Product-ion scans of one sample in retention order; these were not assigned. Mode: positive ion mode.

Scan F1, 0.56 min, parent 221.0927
#m/z (Th)	Relative
120.0620	14
130.0486	8
130.0646	10
132.0451	50
132.0733	10
134.0584	16
136.0777	10
145.0550	9
147.1140	10
148.0457	14
156.1366	10
157.0801	10
158.0616	49
158.0830	9
162.0555	17
168.0693	11
174.0240	9
174.0939	8
174.9950	10
175.0263	10
175.0883	98
176.0682	9
177.1406	6
178.0736	18
186.0507	9
186.0736	7
190.0713	14
192.9999	10
193.0368	10
196.9927	8
202.0696	10
203.0798	81
204.0877	19
205.0893	11
211.0136	10
221.0911	100

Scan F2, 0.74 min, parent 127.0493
#m/z (Th)	Relative
84.9588	71
102.9497	3
102.9714	29
109.0373	8
120.9811	5
127.0498	100

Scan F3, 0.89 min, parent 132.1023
#m/z (Th)	Relative
86.0957	100
87.0959	10
97.0332	14
102.9671	9
103.0544	19
108.9658	12
123.0165	11
132.1039	64

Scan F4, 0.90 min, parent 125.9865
#m/z (Th)	Relative
84.9597	100
102.9699	13
125.9871	6

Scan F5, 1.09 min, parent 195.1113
#m/z (Th)	Relative
84.9585	8
90.0386	11
109.9862	10
120.9883	8
129.9843	6
132.9602	19
135.0443	14
137.0732	10
141.0641	10
149.0129	10
152.1205	10
155.0192	8
155.9711	13
162.0950	6
166.9422	6
169.0481	12
169.9337	8
171.9874	17
173.1165	11
173.9849	6
177.0918	11
179.0247	8
188.9766	6
195.1106	100

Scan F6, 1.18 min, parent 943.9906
#m/z (Th)	Relative
111.0461	10
136.0748	5
138.0489	6
186.0777	6
231.0406	6
269.1338	6
346.1376	4
387.1781	4
401.0942	4
409.1941	8
430.2299	9
433.0309	7
493.2440	5
495.9443	6
496.1019	5
540.1924	3
543.9934	7
545.0801	7
549.6169	8
581.0105	5
604.1996	6
609.9756	5
641.6475	6
646.1101	5
654.0077	5
735.1514	4
750.0862	5
755.1644	4
776.4589	5
784.9600	7
811.3153	4
814.5265	5
852.0977	7
864.2294	4
882.0295	7
943.9916	100

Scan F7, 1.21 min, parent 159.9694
#m/z (Th)	Relative
86.0324	12
97.9670	22
98.9757	19
113.0206	5
113.0647	22
113.9669	20
114.0619	16
114.9465	9
114.9724	9
116.9985	12
118.9452	9
131.9696	8
133.9531	10
135.0291	12
141.9618	29
146.9605	7
153.0082	15
157.0173	11
159.9683	100

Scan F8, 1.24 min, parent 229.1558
#m/z (Th)	Relative
81.0717	5
84.0442	5
110.0201	6
113.9634	4
124.0220	6
124.0778	5
126.0553	4
126.0913	5
128.9683	7
132.0797	7
141.0679	7
141.9614	5
142.0786	6
157.0966	4
158.1162	5
159.1141	5
162.9740	3
173.1003	3
177.0514	6
181.0485	4
182.1549	3
183.0714	5
186.9591	9
189.1260	3
197.1110	7
204.9668	5
211.1322	9
216.1026	7
229.1559	100

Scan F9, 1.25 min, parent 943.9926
#m/z (Th)	Relative
138.0526	13
156.0847	12
208.0781	5
322.1446	6
367.1636	10
391.0179	7
407.0638	6
416.1709	6
422.0863	7
423.4437	12
425.0005	13
432.0437	9
459.1188	5
462.5165	11
507.2170	7
561.7460	9
629.3932	9
635.0592	9
658.1417	6
666.9376	8
683.7271	11
685.1493	6
715.1544	10
729.5652	8
743.0375	6
744.0904	10
744.1759	12
784.5442	11
788.6409	8
855.2221	7
859.1328	5
880.7877	7
882.0954	6
906.2034	6
940.6064	6
943.9995	100

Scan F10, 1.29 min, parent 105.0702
#m/z (Th)	Relative
86.0598	10
105.0704	100

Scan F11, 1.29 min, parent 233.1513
#m/z (Th)	Relative
84.0776	6
86.0720	7
97.9872	7
99.8661	6
111.0853	10
122.0256	13
122.0968	7
130.9796	9
132.1048	14
136.9571	7
139.0768	6
142.1224	7
162.0676	6
164.9890	6
169.0972	5
188.1233	13
194.0410	13
203.8808	7
208.1102	7
210.0989	14
215.0672	7
215.1346	14
216.0814	10
216.1387	6
217.0860	6
228.9507	8
233.1532	100

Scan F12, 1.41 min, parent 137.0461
#m/z (Th)	Relative
119.0322	7
137.0456	100

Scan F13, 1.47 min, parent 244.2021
#m/z (Th)	Relative
86.0980	19
97.0633	10
114.0672	11
114.0894	17
116.0690	10
122.0603	10
127.0506	30
128.0351	15
128.0576	10
131.1199	18
133.0992	11
138.0679	10
142.9849	13
147.1187	16
150.0884	10
154.9423	10
161.1288	14
163.0765	11
166.0865	15
173.9610	14
178.0609	10
193.0664	12
197.1274	32
201.0394	16
203.0423	10
207.1491	11
209.0431	12
211.1055	13
220.0445	13
225.0967	17
226.1526	10
226.1706	10
227.1803	11
228.1278	11
242.1027	10
244.2025	100

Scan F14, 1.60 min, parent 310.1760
#m/z (Th)	Relative
86.0948	8
102.0519	7
110.0575	7
114.0669	7
116.0709	19
118.0888	7
119.0490	10
122.0983	14
123.0386	7
126.0547	7
130.0863	10
136.0760	23
140.0703	9
144.0720	7
146.0625	8
156.0727	8
165.0539	18
175.1238	9
176.0728	9
177.1001	8
182.0798	35
187.1462	9
213.1228	77
214.1303	12
227.1080	7
247.2368	10
264.0957	7
288.2052	7
291.0512	9
292.0941	7
293.1186	8
294.0993	11
308.1274	10
308.1718	14
308.3059	8
310.1730	100

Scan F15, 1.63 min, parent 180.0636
#m/z (Th)	Relative
86.0841	7
86.0979	9
93.0350	9
95.9708	8
98.0570	3
112.1131	6
113.0903	8
115.9726	4
116.0678	16
123.0656	7
125.0597	5
131.0498	3
132.1088	10
134.0413	9
138.1102	8
139.0475	6
139.9667	6
153.0891	7
155.1154	6
161.1118	7
162.0788	6
163.0895	6
164.0695	6
166.0925	5
172.0093	4
175.1192	5
177.1219	8
180.0619	100

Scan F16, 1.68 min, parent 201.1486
#m/z (Th)	Relative
86.0977	100
87.1009	12
112.0835	14
114.0722	19
114.0934	12
115.0858	17
116.0726	14
120.0827	16
140.0515	12
142.0855	12
146.0650	12
147.1113	13
151.0761	14
153.1055	11
154.0928	11
155.0744	12
155.0936	13
156.0730	19
165.0373	13
165.0918	17
175.1194	68
179.1103	12
182.0055	12
182.0866	22
183.0759	18
183.1214	20
184.0978	18
186.0336	16
191.1466	12
195.0187	12
195.7800	15
201.1510	94

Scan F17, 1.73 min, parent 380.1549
#m/z (Th)	Relative
84.0790	23
121.0318	10
127.0507	9
136.0773	21
138.0534	15
147.1089	9
150.0558	26
156.0729	9
162.0771	15
176.0704	10
179.0332	19
179.1111	11
196.0615	15
205.1009	10
217.1245	10
235.1163	10
252.0669	15
263.1016	12
263.1397	12
287.0760	10
291.1331	10
294.1537	9
297.1409	16
304.1130	10
307.0097	10
316.1046	100
317.1113	22
334.1244	25
336.1467	10
343.0930	9
344.1344	9
361.1862	10
364.1449	10
371.7123	10
378.1200	18
378.1856	16

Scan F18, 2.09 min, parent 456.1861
#m/z (Th)	Relative
86.0956	10
116.0675	5
120.0820	6
121.0664	15
122.0616	5
127.0397	4
128.0703	6
134.0587	4
158.0811	6
163.0422	4
176.1003	5
186.1284	5
199.0703	4
200.0919	6
213.1259	8
236.1158	6
239.1368	4
243.1348	5
249.1189	4
276.1114	6
296.1211	4
318.1180	7
319.1174	4
336.1310	28
366.1976	3
373.1797	9
435.7289	3
436.2215	4
437.1919	4
438.1800	5
439.1793	4
453.2258	7
454.1801	6
454.2281	10
454.2688	6
456.1861	100

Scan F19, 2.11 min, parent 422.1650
#m/z (Th)	Relative
102.0533	5
122.0637	7
132.0425	4
138.0470	4
140.0677	4
147.0830	5
150.0566	14
151.0385	11
152.0689	6
164.0738	8
168.0654	4
178.0493	15
178.9964	4
179.0344	52
182.0461	11
196.0605	14
197.0628	4
200.1102	4
212.0748	5
213.1261	6
214.0751	4
220.0572	5
220.1085	4
221.0649	4
238.0738	22
243.1336	5
255.1033	5
261.1120	4
298.0964	9
316.1061	7
340.0970	14
358.1121	100
359.0583	4
359.1145	20
376.1251	11
420.2218	6

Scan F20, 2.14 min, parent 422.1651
#m/z (Th)	Relative
86.0954	13
120.0807	14
129.1052	12
133.0614	8
136.0402	10
136.0739	14
147.1122	8
151.0419	8
161.0269	8
178.0518	8
179.0349	39
182.0461	14
182.0803	14
196.0572	10
197.1300	8
201.0592	8
213.1251	37
228.0899	8
238.0727	8
239.0578	8
243.1332	20
295.1303	13
299.1039	8
341.1452	9
358.1129	100
359.1168	25
363.1849	8
379.1739	10
400.2084	8
402.1643	11
403.1511	8
404.1715	9
406.1702	9
406.2048	10
419.7148	11
420.1685	17

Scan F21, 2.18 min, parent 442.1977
#m/z (Th)	Relative
86.0963	17
88.0382	8
116.0745	7
119.0759	10
120.0835	15
148.0601	7
156.0842	8
174.0625	8
178.0863	15
182.0848	8
201.1290	12
217.1219	11
225.1044	7
241.0833	7
251.0942	7
252.1008	9
254.1161	15
269.1299	28
270.1280	11
298.1079	14
310.0878	28
315.1330	100
316.1407	16
323.1683	7
368.1891	8
369.1767	11
384.1903	7
414.2057	16
415.2155	6
423.1241	8
426.1653	7
439.7098	9
440.1354	8
440.1767	8
440.2333	11
442.1970	71

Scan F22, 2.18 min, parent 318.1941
#m/z (Th)	Relative
85.0274	16
86.0970	51
114.0562	18
116.0693	43
117.0694	22
120.0813	37
121.0632	17
129.1020	31
132.1065	44
143.1166	26
147.0861	19
148.0607	43
157.0850	23
158.1172	17
159.0117	21
159.1189	25
173.1321	15
177.1283	16
187.1136	25
189.1225	27
192.0795	16
201.1230	28
203.0858	15
248.1365	16
271.1210	21
273.1358	16
274.1588	32
296.0963	17
299.1035	28
302.1133	24
308.1366	20
316.0771	17
316.1494	19
316.1833	41
316.2306	16
318.1924	100

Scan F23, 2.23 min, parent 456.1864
#m/z (Th)	Relative
86.0969	1
116.0730	2
120.0822	2
121.0648	14
122.0680	3
129.1006	1
140.0694	2
155.0900	1
158.0818	7
165.0575	2
171.1102	1
176.0878	2
216.0678	1
217.1192	1
218.1028	18
236.1153	4
263.0650	1
263.1401	3
266.1810	1
276.1087	11
295.1503	1
336.1300	25
337.1317	2
338.1607	9
339.1641	1
356.1681	1
357.1129	1
375.1357	1
432.1991	1
437.2475	1
453.1969	1
454.1230	1
454.1610	1
454.1948	2
454.2361	2
456.1871	100

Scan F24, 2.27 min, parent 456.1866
#m/z (Th)	Relative
86.0963	5
116.0700	3
121.0638	10
129.1048	3
136.0712	2
140.0750	3
158.0799	11
159.0882	3
171.1153	3
176.0937	3
208.0293	4
211.1121	2
213.1203	3
218.1027	24
222.1307	2
228.1366	3
233.1322	2
236.1098	4
275.1385	2
276.1032	6
279.1381	2
289.0880	3
300.1120	2
307.1222	2
327.0897	3
333.1125	2
336.1272	23
336.1919	2
337.1322	3
338.1590	15
395.1489	3
438.2080	3
439.1976	2
454.2006	3
454.2519	2
456.1878	100

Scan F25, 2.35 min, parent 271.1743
#m/z (Th)	Relative
84.0809	3
107.0492	23
108.0556	4
112.1128	20
121.0638	2
129.1399	13
136.8262	2
137.0615	16
148.0524	2
149.0580	2
150.0684	23
151.0735	3
155.1170	14
156.1223	2
159.1157	4
163.0760	10
164.0818	3
165.0914	14
166.0938	2
168.1282	2
178.1358	3
179.0741	5
182.0817	3
189.1313	19
191.0705	100
192.0671	4
202.1413	5
206.1151	7
226.1815	2
229.0723	2
229.2006	14
230.2247	2
250.1699	6
253.1038	2
266.0327	2
271.1753	20

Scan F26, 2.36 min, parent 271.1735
#m/z (Th)	Relative
84.0816	2
105.0709	2
107.0487	37
108.0529	2
112.1114	14
113.0704	3
129.1393	11
134.0784	3
135.0444	5
135.0796	2
137.0596	8
145.0988	3
147.0467	2
148.0475	2
149.0598	3
150.0687	15
151.0717	4
153.1041	2
155.1182	9
159.1160	4
161.0709	2
163.0747	9
165.0917	27
166.0931	2
179.0699	3
189.1334	14
191.0700	100
192.0751	12
193.0809	3
203.2253	2
206.1206	3
211.1334	2
212.1352	2
229.2031	20
250.1637	6
271.1703	8

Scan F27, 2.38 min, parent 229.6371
#m/z (Th)	Relative
86.0943	7
88.0416	9
100.0739	7
107.0484	37
108.0511	14
110.0667	12
112.0857	7
122.0138	7
123.0444	100
124.0454	10
132.1035	6
134.1079	6
146.0837	10
146.9672	7
147.0439	7
149.0596	14
158.0530	8
165.0499	11
170.1567	7
175.1114	12
176.0852	8
178.1335	8
188.0738	7
194.0002	6
194.0721	9
205.1183	7
206.1173	28
207.1177	13
210.1285	16
211.1525	6
217.0611	9
220.0519	12
220.1234	7
222.1127	24
228.0874	7

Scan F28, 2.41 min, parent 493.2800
#m/z (Th)	Relative
76.0201	8
119.0488	4
120.0566	3
130.0514	48
131.0516	2
142.0332	4
148.0395	32
155.1189	6
162.0320	3
163.0418	3
170.0296	5
172.0601	19
179.0494	13
179.0795	5
189.0318	13
214.1896	3
229.0675	11
229.2045	4
237.0923	5
245.0593	4
247.0751	19
251.0708	11
265.0864	21
266.0878	5
275.0698	46
282.0915	5
316.1113	2
322.1437	3
332.0957	3
350.1027	62
378.1105	2
419.1977	2
422.1025	14
453.1443	6
464.2558	4
493.2817	100

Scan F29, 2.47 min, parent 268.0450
#m/z (Th)	Relative
86.0971	16
99.0487	11
120.0425	14
125.9916	12
138.0382	32
139.0406	19
140.0517	11
143.0254	19
147.0627	11
148.0388	37
149.0363	13
160.0254	32
161.0668	19
165.0814	10
172.1005	12
177.0546	13
183.0483	11
187.0444	12
192.1045	14
201.0281	10
208.1186	12
211.0447	31
219.0625	29
224.0602	14
229.2101	11
234.0467	24
234.1345	15
235.0676	10
245.0558	12
246.0495	100
248.9603	10
249.1427	16
251.0956	11
255.0545	76

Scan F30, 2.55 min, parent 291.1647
#m/z (Th)	Relative
86.0960	7
98.0603	11
114.0719	4
121.1033	5
123.1180	4
131.1298	12
135.0791	4
146.0815	4
170.0461	4
171.1200	4
175.0879	5
176.0497	4
181.0744	5
187.0312	4
198.0213	4
212.1244	5
217.0986	8
221.0614	6
226.0799	4
229.0363	3
235.0747	5
241.0311	3
251.0286	6
252.1430	3
254.1617	4
259.0499	5
262.0627	6
265.0890	10
268.1069	4
272.1936	4
273.7838	3
278.0578	13
280.2040	4
281.1620	4
284.1730	5
291.1658	100

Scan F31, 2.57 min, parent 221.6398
#m/z (Th)	Relative
107.0494	100
108.0524	3
112.1106	1
121.0654	4
139.1021	1
149.0603	4
205.0201	2
206.1187	39
207.1194	4

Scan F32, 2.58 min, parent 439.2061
#m/z (Th)	Relative
107.0511	2
112.1131	2
149.0613	4
158.0833	2
205.1345	18
206.1182	100
207.1219	8
220.1337	7
223.1441	4
276.1094	2
276.2081	14
277.1923	14
278.1965	2
294.2186	14
424.2589	1
425.2443	12
426.2438	3
439.2059	5

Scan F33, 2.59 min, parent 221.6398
#m/z (Th)	Relative
84.0836	1
100.0745	3
105.0459	2
107.0495	100
108.0530	8
109.0562	1
112.1139	2
121.0664	6
122.0713	1
137.0686	1
139.1056	1
149.0622	3
205.1201	1
206.1187	45
207.1222	6
220.1334	1

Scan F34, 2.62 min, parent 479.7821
#m/z (Th)	Relative
84.0825	7
86.0967	43
116.0698	8
130.0864	8
132.0794	10
147.1122	6
158.0801	7
175.0798	10
181.0503	11
185.1634	26
186.1659	8
201.0982	10
201.1244	7
202.0855	7
213.1590	57
214.1651	9
251.1272	22
252.1200	15
253.1334	10
263.1068	7
265.1412	7
300.1493	6
306.1624	6
328.1880	12
333.2162	6
334.1561	13
344.1735	10
447.2607	8
471.2811	7
477.2108	7
477.2999	11
477.7739	8
478.1124	8
478.2079	19
478.2685	7
479.7831	100

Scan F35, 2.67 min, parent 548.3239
#m/z (Th)	Relative
86.0952	14
136.0738	14
147.1759	11
171.1159	16
175.0607	11
181.0477	10
185.0924	12
199.1824	40
211.1422	15
227.1740	27
229.1291	10
231.0962	42
244.1693	16
280.1710	11
313.1866	12
323.1127	12
325.1844	11
326.1911	11
327.1739	10
328.2260	15
422.1798	10
435.2306	15
457.2637	14
491.1801	10
491.7732	12
510.3050	12
528.3061	13
539.3193	30
541.2147	10
545.2315	15
545.2679	14
545.3242	16
545.6775	12
546.2374	19
546.2880	42
548.3262	100

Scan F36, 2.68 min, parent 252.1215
#m/z (Th)	Relative
84.0811	12
86.0969	16
108.0549	8
109.0723	7
115.0901	13
139.0425	12
156.0777	10
174.1040	11
179.0049	8
183.1566	12
185.0858	9
188.0605	8
190.0441	12
191.0563	10
195.1243	22
196.0782	10
203.0431	10
205.0216	9
206.0548	8
207.1044	13
210.1128	9
217.0566	8
217.1270	7
221.0894	9
223.0269	7
224.0621	9
225.1667	10
230.0691	11
231.0900	9
235.0900	13
235.1266	9
239.0535	9
239.1297	21
242.0829	10
248.9575	8
252.1203	100

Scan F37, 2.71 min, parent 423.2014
#m/z (Th)	Relative
86.0946	46
110.0710	14
115.0331	14
116.0710	27
120.0820	20
123.0777	20
134.9324	15
135.0632	14
159.0854	17
167.0714	15
172.0726	13
176.0742	16
187.0809	19
205.0858	19
211.1459	19
213.1216	14
225.0730	13
229.0873	25
235.0870	17
245.0761	13
246.0772	15
254.0726	12
254.1552	23
271.1393	14
278.0232	18
285.2115	13
296.0980	18
317.1848	25
378.2034	24
403.1126	15
407.1780	22
410.2241	13
411.1800	13
414.2342	24
421.2656	16
423.2001	100

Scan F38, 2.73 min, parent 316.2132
#m/z (Th)	Relative
81.0695	19
84.0789	19
87.0553	13
99.0804	25
100.0778	13
105.0737	17
116.0748	17
120.0639	13
120.0793	14
132.1004	13
136.0723	22
144.1503	15
152.0622	17
152.1168	15
163.1300	12
171.1144	14
199.1772	19
214.1520	12
216.1082	16
225.0738	13
228.1161	15
231.0792	13
242.0092	13
242.0959	13
246.1069	16
250.1569	13
269.1028	13
285.1309	15
287.0515	14
295.0791	13
301.1510	17
302.8125	18
314.1207	15
314.1630	30
314.2001	24
316.2114	100

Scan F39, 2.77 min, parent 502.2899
#m/z (Th)	Relative
86.0961	15
102.0573	6
120.0822	7
137.0613	10
150.0928	10
160.0480	5
175.1210	5
179.0713	9
183.1479	5
191.0731	5
196.1451	5
214.1574	7
219.1411	5
225.1570	5
235.1472	11
236.1281	32
237.1318	9
282.0819	6
297.1067	7
306.1814	5
306.2172	9
307.2003	7
314.1972	5
324.2271	11
361.1436	5
369.1010	5
445.2155	5
482.2565	5
484.2325	7
490.2684	5
499.1691	6
499.2461	7
499.2837	5
500.2096	6
500.2641	15
502.2905	100

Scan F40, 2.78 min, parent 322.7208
#m/z (Th)	Relative
75.0535	10
86.0967	47
99.0833	12
120.0821	10
129.1035	29
130.0810	19
136.0778	19
137.0626	10
143.1172	100
144.1208	22
147.1138	34
156.0653	11
157.0937	17
171.1141	21
172.1203	18
174.0565	16
177.0216	10
181.0500	20
181.1023	11
183.1009	15
187.1531	13
193.0620	13
215.1419	15
236.1183	12
258.0692	11
260.2025	15
297.7098	10
307.1618	10
310.1219	10
313.7158	11
321.1014	12
321.1582	23
321.2163	16

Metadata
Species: Mus musculus
Instrument: maXis
Preparation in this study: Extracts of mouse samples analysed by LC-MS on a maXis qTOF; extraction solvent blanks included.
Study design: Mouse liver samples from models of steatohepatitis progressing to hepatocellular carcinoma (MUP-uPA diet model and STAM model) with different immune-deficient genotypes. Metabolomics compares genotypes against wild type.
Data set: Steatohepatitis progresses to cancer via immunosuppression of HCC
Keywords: HCC, NAFLD, NASH
